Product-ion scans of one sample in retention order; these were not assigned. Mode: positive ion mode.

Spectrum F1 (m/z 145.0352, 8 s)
56.965|37; 84.960|999;
85.028|30; 97.008|42;
99.044|67; 102.970|280;
120.981|161; 121.966|140;
122.019|603

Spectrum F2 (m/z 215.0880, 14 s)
80.948|84; 84.081|42;
96.922|999; 98.919|588;
157.026|149; 215.090|149

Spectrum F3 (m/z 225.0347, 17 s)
62.982|42; 96.922|134;
98.919|142; 104.992|999;
116.992|181; 135.003|70

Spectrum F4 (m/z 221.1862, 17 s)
104.107|999; 120.003|49;
162.050|141; 164.029|157;
203.053|66

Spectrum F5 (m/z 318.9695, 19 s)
80.948|999; 82.945|58;
135.003|64; 138.906|247;
154.969|45; 191.040|40;
203.015|90; 203.053|999;
204.056|41; 212.972|40

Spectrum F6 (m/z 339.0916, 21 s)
62.982|40; 80.948|57;
86.096|48; 132.102|43;
135.003|65; 159.028|999;
160.076|129; 164.921|65;
176.066|579; 177.069|59;
184.980|60; 212.973|52;
220.035|71; 221.019|38;
226.045|228; 227.048|61;
248.086|50; 280.092|43

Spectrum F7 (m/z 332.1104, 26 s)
80.948|278; 87.977|112;
135.003|999; 149.060|809;
159.006|150; 159.027|200;
164.921|148; 166.963|123;
186.080|407; 204.091|689;
211.105|111; 211.997|126;
212.069|767; 228.091|123;
230.070|250; 248.079|280;
287.061|129; 332.111|330

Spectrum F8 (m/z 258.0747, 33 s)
56.965|42; 82.945|37;
84.081|46; 86.097|45;
104.107|999; 120.081|44;
125.000|109; 140.068|115;
146.013|176; 154.970|57;
164.023|339; 174.007|48;
182.035|55; 204.934|61;
218.070|209; 228.055|121;
234.949|38; 236.081|41

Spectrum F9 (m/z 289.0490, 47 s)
56.965|58; 84.960|36;
174.023|43; 192.033|117;
206.049|30; 215.049|58;
217.065|184; 233.060|37;
235.075|114; 243.043|71;
261.054|999; 262.058|55;
279.065|362

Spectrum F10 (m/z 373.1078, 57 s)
174.022|31; 192.033|116;
215.049|67; 217.065|209;
235.076|97; 243.043|57;
261.054|999; 262.058|33;
279.065|368; 363.018|78

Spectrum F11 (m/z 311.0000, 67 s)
56.965|71; 76.058|45;
151.111|54; 164.921|69;
178.018|232; 180.034|101;
186.232|59; 196.028|288;
198.044|105; 206.012|83;
224.023|999; 242.034|199;
287.984|946; 288.928|240;
305.994|488

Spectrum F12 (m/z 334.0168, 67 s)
62.942|52; 180.033|121;
196.028|137; 198.044|89;
203.981|67; 206.013|137;
224.023|896; 227.202|72;
242.035|300; 287.985|999;
305.995|340

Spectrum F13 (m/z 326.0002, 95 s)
205.017|209; 223.028|999;
241.038|550; 274.908|58;
302.984|446; 320.995|325

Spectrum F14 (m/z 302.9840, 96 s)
76.048|52; 84.046|48;
84.960|94; 205.017|136;
223.028|999; 224.031|59;
241.039|526; 302.984|298

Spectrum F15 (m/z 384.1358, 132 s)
191.049|208; 192.057|384;
212.105|106; 281.071|79;
297.066|999; 298.070|95;
310.098|73; 384.135|82

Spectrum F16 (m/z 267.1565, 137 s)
59.951|37; 93.070|52;
133.086|46; 134.055|43;
220.906|102; 225.806|49;
234.902|77; 244.885|75;
267.157|999

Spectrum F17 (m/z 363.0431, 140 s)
84.960|90; 180.045|60;
186.053|96; 198.055|74;
208.039|265; 226.050|149;
271.086|36; 278.011|33;
317.036|91; 335.048|336;
344.054|72; 353.059|999;
354.062|78; 363.044|547

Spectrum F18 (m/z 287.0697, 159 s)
56.965|99; 62.085|47;
121.871|51; 150.128|62;
180.189|55; 195.032|86;
203.019|86; 204.205|56;
213.044|121; 222.900|57;
223.028|606; 226.894|88;
228.999|123; 240.910|126;
241.039|999; 259.048|637

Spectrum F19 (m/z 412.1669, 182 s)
191.049|229; 192.057|393;
240.136|63; 309.102|121;
325.098|999; 326.101|138;
338.130|166; 352.146|30;
353.154|84; 412.166|126

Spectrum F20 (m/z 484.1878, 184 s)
133.991|53; 134.999|132;
191.049|476; 192.056|107;
231.056|46; 259.051|87;
261.066|62; 277.062|261;
312.157|96; 381.123|91;
397.120|999; 398.122|96;
484.187|104

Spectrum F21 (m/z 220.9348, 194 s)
56.965|147; 90.977|999;
157.017|39; 174.985|157;
175.028|682; 193.039|262;
198.002|89

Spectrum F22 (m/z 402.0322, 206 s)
213.007|31; 299.059|163;
317.070|114; 361.006|207;
379.016|999; 380.020|94;
397.028|86

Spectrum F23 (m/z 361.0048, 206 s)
99.910|118; 115.985|118;
123.116|121; 124.054|128;
188.071|171; 213.007|163;
214.180|123; 265.084|999;
299.059|781; 317.069|628;
348.065|125

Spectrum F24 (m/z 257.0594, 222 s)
56.965|81; 84.960|53;
89.060|31; 119.049|47;
140.068|420; 193.017|77;
211.028|999; 212.032|34;
229.038|556; 232.927|42;
234.044|54; 250.939|50

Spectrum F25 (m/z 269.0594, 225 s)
228.034|36; 246.044|999;
247.048|40; 264.054|287

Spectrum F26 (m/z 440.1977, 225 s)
177.055|159; 191.049|139;
192.057|436; 265.155|49;
268.167|53; 337.135|98;
353.130|999; 354.132|94;
366.161|211; 380.178|38;
381.185|45; 440.198|121

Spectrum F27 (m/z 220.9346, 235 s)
69.070|45; 90.977|999;
101.059|73; 174.985|128;
175.028|40; 198.001|42

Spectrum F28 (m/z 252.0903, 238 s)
52.059|38; 59.050|84;
80.948|44; 99.044|45;
112.946|41; 117.998|44;
203.095|320; 221.106|184;
229.074|353; 235.132|65;
247.085|999; 248.088|48

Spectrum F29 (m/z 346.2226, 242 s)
80.948|101; 101.024|40;
158.118|37; 174.077|54;
187.123|46; 215.118|397;
230.139|999; 231.142|85;
286.201|218; 315.133|48;
346.222|394

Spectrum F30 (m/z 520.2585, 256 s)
148.004|172; 397.204|62;
415.216|176; 433.227|329;
451.235|309; 469.248|34;
479.233|255; 480.237|36;
497.242|999; 498.242|109

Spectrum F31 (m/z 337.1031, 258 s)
53.075|32; 80.948|58;
161.832|43; 232.928|76;
250.938|62; 261.778|40;
262.003|43; 337.105|999

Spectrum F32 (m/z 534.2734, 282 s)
86.097|119; 146.982|321;
351.251|262; 429.231|159;
447.241|511; 448.245|52;
465.253|999; 466.256|122;
475.242|183; 483.266|85;
493.247|135; 511.259|197

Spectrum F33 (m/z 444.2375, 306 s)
58.066|999; 59.061|386;
105.070|153; 121.065|34

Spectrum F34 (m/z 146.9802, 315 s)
64.928|175; 84.960|49;
105.954|68; 122.019|34;
123.964|999; 124.015|214;
142.025|38; 146.981|41

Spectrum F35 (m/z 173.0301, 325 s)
90.903|31; 99.003|87;
122.019|583; 130.039|45;
132.004|178; 148.977|72;
149.941|66; 150.014|999

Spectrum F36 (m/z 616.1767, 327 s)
59.050|35; 117.091|13;
498.150|109; 499.152|18;
557.164|434; 558.168|92;
616.177|999

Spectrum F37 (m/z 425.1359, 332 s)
52.932|52; 57.037|54;
90.977|999; 158.964|51;
179.127|54; 220.935|684;
288.921|129; 299.055|59;
425.136|983

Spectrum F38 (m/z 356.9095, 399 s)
90.977|999; 220.935|622;
288.921|236

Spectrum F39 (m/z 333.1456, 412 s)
53.939|31; 81.070|29;
105.033|42; 119.049|602;
129.988|42; 135.003|165;
142.068|30; 149.060|431;
150.063|43; 158.137|29;
159.042|42; 175.112|862;
176.115|40; 197.094|32;
227.200|57; 240.100|54;
254.272|30; 333.146|999

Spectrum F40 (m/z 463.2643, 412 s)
57.034|41; 86.097|41;
104.992|999; 108.903|31;
116.992|37; 135.003|56;
136.996|31; 184.074|333;
231.186|34; 403.897|34

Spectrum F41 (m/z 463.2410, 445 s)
90.977|101; 129.987|57;
327.931|36; 343.194|999;
344.199|64; 361.205|133;
417.229|38; 437.526|32

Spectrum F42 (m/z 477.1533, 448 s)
51.019|58; 90.977|823;
100.876|68; 168.020|66;
227.065|72; 347.196|999;
348.196|91; 382.174|81;
388.804|84; 409.166|881;
410.168|83; 463.424|85

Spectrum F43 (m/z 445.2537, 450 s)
90.977|528; 106.099|46;
219.003|48; 253.998|44;
280.157|46; 358.746|49;
377.266|999; 378.269|56

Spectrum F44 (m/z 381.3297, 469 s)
68.002|9; 80.948|14;
90.977|13; 106.042|11;
121.065|9; 129.048|181;
131.027|17; 145.043|251;
174.991|10; 191.021|10;
286.841|12; 317.161|22;
347.288|16; 353.008|11;
363.320|45; 365.298|11;
381.330|999

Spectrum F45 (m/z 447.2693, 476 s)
90.977|677; 107.967|57;
158.964|63; 184.889|49;
226.952|42; 374.215|168;
379.282|999; 380.286|120

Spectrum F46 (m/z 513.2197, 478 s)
69.009|75; 80.948|73;
84.989|73; 85.029|115;
90.977|423; 201.246|69;
218.195|69; 345.299|71;
373.213|666; 375.228|88;
444.845|80; 445.233|999

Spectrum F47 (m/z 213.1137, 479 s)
59.037|23; 87.865|24;
88.076|356; 88.953|60;
129.048|46; 131.930|38;
145.043|116; 149.941|165;
161.194|28; 195.132|36;
213.113|999

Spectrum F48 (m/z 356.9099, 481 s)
80.948|31; 90.977|999;
158.965|31; 220.935|652;
288.922|208; 309.899|53;
310.895|33

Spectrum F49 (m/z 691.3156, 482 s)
86.097|96; 125.000|51;
184.074|999; 185.077|173;
691.314|124

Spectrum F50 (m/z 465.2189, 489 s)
64.978|33; 184.889|33;
325.211|456; 397.233|999;
398.236|121

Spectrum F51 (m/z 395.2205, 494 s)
116.972|314; 116.985|184;
131.000|154; 145.016|177;
157.016|145; 158.995|254;
173.011|456; 174.990|617;
177.006|413; 181.052|137;
185.011|159; 187.026|241;
189.006|682; 199.026|140;
203.021|165; 313.166|304;
331.178|999; 349.188|529

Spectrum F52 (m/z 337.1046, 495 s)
64.978|50; 80.948|139;
86.097|45; 90.977|280;
146.075|31; 169.791|37;
177.807|37; 184.073|433;
184.890|415; 200.864|64;
250.251|259; 251.256|41;
297.108|63; 337.104|999

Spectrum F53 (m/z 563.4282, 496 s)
61.991|11; 61.995|11;
63.041|11; 104.107|22;
184.889|19; 273.324|14;
339.251|103; 354.256|15;
563.429|999

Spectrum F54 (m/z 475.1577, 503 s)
71.938|33; 90.977|999;
119.918|36; 135.003|67;
251.047|142; 284.085|39;
307.109|60; 327.228|226;
360.326|67; 363.173|144;
370.126|42; 406.330|141;
407.333|37

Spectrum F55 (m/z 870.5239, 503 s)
86.097|340; 95.086|30;
125.000|32; 146.982|538;
184.074|999; 619.468|31;
687.497|36; 802.537|33

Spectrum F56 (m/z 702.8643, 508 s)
90.977|454; 158.964|588;
184.073|424; 185.077|46;
226.952|999; 362.928|160

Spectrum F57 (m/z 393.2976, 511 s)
71.086|34; 78.031|22;
80.948|46; 90.977|49;
129.988|40; 141.851|29;
149.024|139; 150.027|35;
151.159|30; 153.942|28;
184.889|177; 248.009|27;
284.815|35; 383.367|28;
393.298|999

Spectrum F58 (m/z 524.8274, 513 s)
86.097|35; 90.977|35;
104.107|61; 112.992|31;
184.073|318; 184.889|999;
185.889|117; 249.797|39;
252.876|845; 320.864|529;
517.576|33

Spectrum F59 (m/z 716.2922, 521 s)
67.005|54; 90.977|96;
111.062|48; 184.074|253;
250.200|59; 318.717|60;
407.142|992; 458.797|63;
575.506|79; 675.265|999

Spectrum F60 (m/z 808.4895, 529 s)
86.097|172; 124.938|78;
125.000|64; 125.045|36;
167.980|270; 184.073|999;
185.077|176; 185.990|45;
186.078|50; 285.791|38;
363.085|36; 373.211|80;
437.203|36; 487.224|44

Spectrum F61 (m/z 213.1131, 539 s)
88.076|131; 119.884|16;
129.048|24; 145.043|41;
147.889|18; 149.941|17;
195.131|22; 211.083|19;
213.114|999

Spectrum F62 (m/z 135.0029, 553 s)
53.941|109; 64.928|999;
90.001|192; 91.001|310;
99.995|137; 100.006|661;
109.011|162; 109.894|141;
123.964|796; 135.003|261

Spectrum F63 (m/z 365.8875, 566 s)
62.982|273; 90.977|158;
129.988|999; 197.974|67;
274.046|35
